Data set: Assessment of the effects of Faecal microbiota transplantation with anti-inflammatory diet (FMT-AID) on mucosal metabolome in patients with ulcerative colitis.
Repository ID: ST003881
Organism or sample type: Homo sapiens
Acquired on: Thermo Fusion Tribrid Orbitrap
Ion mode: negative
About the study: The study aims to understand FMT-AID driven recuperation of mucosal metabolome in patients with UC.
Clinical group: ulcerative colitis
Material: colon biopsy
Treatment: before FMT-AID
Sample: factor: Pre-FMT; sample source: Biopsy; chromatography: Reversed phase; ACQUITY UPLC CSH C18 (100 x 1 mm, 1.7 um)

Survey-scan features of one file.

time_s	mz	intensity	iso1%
453	222.9503	9.9e3	-
453	192.9935	8.8e3	-
453	113.0606	8.6e3	-
453	153.0031	7.0e3	-
453	218.9635	6.9e3	-
453	137.0355	6.6e3	-
453	180.8996	6.3e3	-
455	514.2996	8.3e4	-
455	247.1188	3.5e4	-
455	224.0565	3.4e4	-
455	300.1930	3.3e4	-
455	314.2088	3.1e4	-
455	182.9886	1.9e4	-
455	89.0151	1.2e4	-
457	545.2943	6.2e4	-
457	632.3781	4.7e4	41
457	209.0456	2.9e4	-
457	498.2573	2.7e4	-
457	915.4359	2.4e4	85
457	470.2623	2.1e4	-
457	545.2741	1.7e4	-
457	371.2302	8.6e3	-
457	174.9603	7.3e3	-
459	204.0666	5.5e4	-
459	616.3317	3.9e4	-
459	181.9917	3.3e4	-
459	188.9863	8.9e3	-
459	150.9825	7.4e3	-
459	206.0459	6.7e3	-
461	283.1189	5.8e4	-
461	431.2301	2.3e4	-
461	243.1240	8.9e3	-
461	270.9711	7.7e3	-
461	320.9534	6.6e3	-
462	348.1931	7.4e4	-
462	781.8506	5.7e4	-
462	872.3839	4.7e4	-
462	91.0129	4.0e4	-
462	700.3528	2.5e4	-
462	782.3484	2.1e4	-
462	206.0823	2.0e4	-
462	773.3806	1.7e4	-
462	390.8745	8.5e3	-
462	324.8823	6.9e3	-
462	298.0700	6.6e3	-
464	671.3319	4.2e4	-
464	247.0825	3.4e4	-
464	358.1985	3.0e4	-
464	135.0450	2.0e4	-
464	276.1277	1.2e4	-
464	391.1989	1.2e4	-
464	184.0979	1.1e4	-
464	264.0127	1.0e4	-
466	558.3147	9.4e4	-
466	338.1724	7.6e4	20
466	247.0225	2.7e4	-
466	674.3526	2.7e4	-
466	342.2400	2.4e4	-
466	710.3524	2.4e4	-
466	255.1352	2.0e4	-
466	254.0543	1.7e4	-
466	378.2036	1.2e4	-
466	196.9854	1.2e4	-
466	228.9942	1.1e4	-
466	299.9244	1.0e4	-
466	141.0556	9.9e3	-
468	777.8829	5.7e4	80
468	586.3210	4.4e4	-
468	364.1880	3.3e4	-
468	528.7108	3.0e4	52
468	544.2780	2.3e4	-
468	195.0640	2.2e4	-
468	189.0768	2.2e4	-
468	280.9384	2.0e4	-
468	112.9989	1.7e4	-
468	406.1986	1.0e4	-
468	90.7730	9.0e3	-
468	91.2348	8.6e3	-
468	273.0076	6.8e3	-
469	138.0195	6.9e4	-
469	270.0961	3.3e4	-
469	625.3207	2.4e4	-
469	164.0352	2.3e4	-
469	528.2831	2.1e4	-
469	562.2886	1.7e4	-
469	197.0432	1.3e4	-
469	446.0723	7.6e3	-
469	117.9248	7.4e3	-
469	248.9001	6.7e3	-
471	663.3364	4.7e4	-
471	895.5267	4.5e4	-
471	441.2357	2.0e4	-
471	397.2458	1.8e4	-
471	427.2564	1.6e4	-
471	196.0251	1.6e4	-
471	501.2681	1.5e4	-
471	622.7527	1.4e4	-
471	297.0364	1.3e4	-
473	340.1880	2.6e4	-
473	179.0560	2.2e4	-
473	130.0589	1.8e4	-
473	442.2675	1.4e4	-
473	481.2095	1.2e4	-
473	374.2085	1.0e4	-
473	245.1032	8.7e3	-
473	116.9422	7.5e3	-
473	252.9035	6.2e3	-
475	443.2878	6.6e4	-
475	503.2552	2.1e4	-
475	334.1775	1.3e4	-
475	203.4987	1.3e4	-
475	411.2616	1.3e4	-
475	488.2517	8.6e3	-
475	174.9605	6.7e3	-
475	330.9209	6.2e3	-
477	384.9356	2.3e4	-
477	112.9990	1.8e4	-
477	454.2673	1.3e4	-
477	672.3364	1.2e4	-
477	458.8620	6.8e3	-
477	285.0983	6.4e3	-
478	722.3297	4.8e4	83
478	392.1829	4.4e4	-
478	504.2830	1.5e4	-
478	671.3448	1.4e4	-
478	615.7373	1.4e4	-
478	519.2462	1.1e4	-
478	104.9288	6.1e3	-
480	815.9218	8.5e4	89
480	515.2838	6.3e4	-
480	552.2468	4.4e4	-
480	502.2522	3.2e4	-
480	175.0975	1.8e4	-
480	239.0537	1.7e4	-
480	304.0804	1.3e4	-
480	130.9288	1.1e4	-
480	137.0355	6.7e3	-
482	127.0763	4.5e4	-
482	413.2772	8.7e3	-
482	167.0349	8.4e3	-
482	242.1763	7.2e3	-
484	227.0926	6.2e4	-
484	243.0334	3.4e4	-
484	168.0302	2.7e4	-
484	166.9985	2.6e4	-
484	269.1033	2.5e4	-
484	461.2409	2.3e4	-
484	332.2809	1.6e4	-
484	181.0142	1.0e4	-
484	205.0354	9.4e3	-
484	356.2557	8.7e3	-
484	248.0725	8.5e3	-
484	394.8913	6.2e3	-
485	385.1618	4.8e4	-
485	675.3127	3.1e4	-
485	922.5417	2.0e4	-
485	237.0770	1.7e4	-
485	455.2513	1.6e4	-
485	452.9230	1.2e4	-
485	89.0334	1.1e4	-
485	330.8993	8.0e3	-
485	246.9366	6.6e3	-
485	172.9579	6.3e3	-
485	134.9217	6.2e3	-
487	468.2466	4.6e4	-
487	91.0134	3.9e4	-
487	217.1082	3.1e4	-
487	179.0714	1.1e4	-
487	174.9606	8.4e3	-
487	177.0556	7.7e3	-
487	115.0035	7.1e3	-
487	218.9635	7.0e3	-
489	303.1387	5.1e4	-
489	487.2412	4.9e4	-
489	360.1302	4.0e4	-
489	90.9946	3.4e4	-
489	387.1663	2.8e4	-
489	828.4002	2.4e4	-
489	685.3530	2.1e4	-
489	200.1292	2.1e4	-
489	89.0257	1.2e4	-
491	173.0819	1.1e5	-
491	369.2185	9.4e4	-
491	374.1758	4.6e4	-
491	91.0123	3.7e4	-
491	381.1160	1.6e4	-
491	229.1082	1.3e4	-
493	200.0928	6.2e4	-
493	91.0129	4.4e4	-
493	156.1029	1.2e4	-
494	569.3672	9.2e4	-
494	715.4001	6.4e4	-
494	528.2678	1.8e4	-
494	403.2340	1.6e4	-
494	118.0508	9.6e3	-
494	166.0145	8.0e3	-
494	85.0293	6.2e3	-
496	234.0773	5.2e4	-
496	317.1145	2.1e4	-
496	190.0875	8.5e3	-
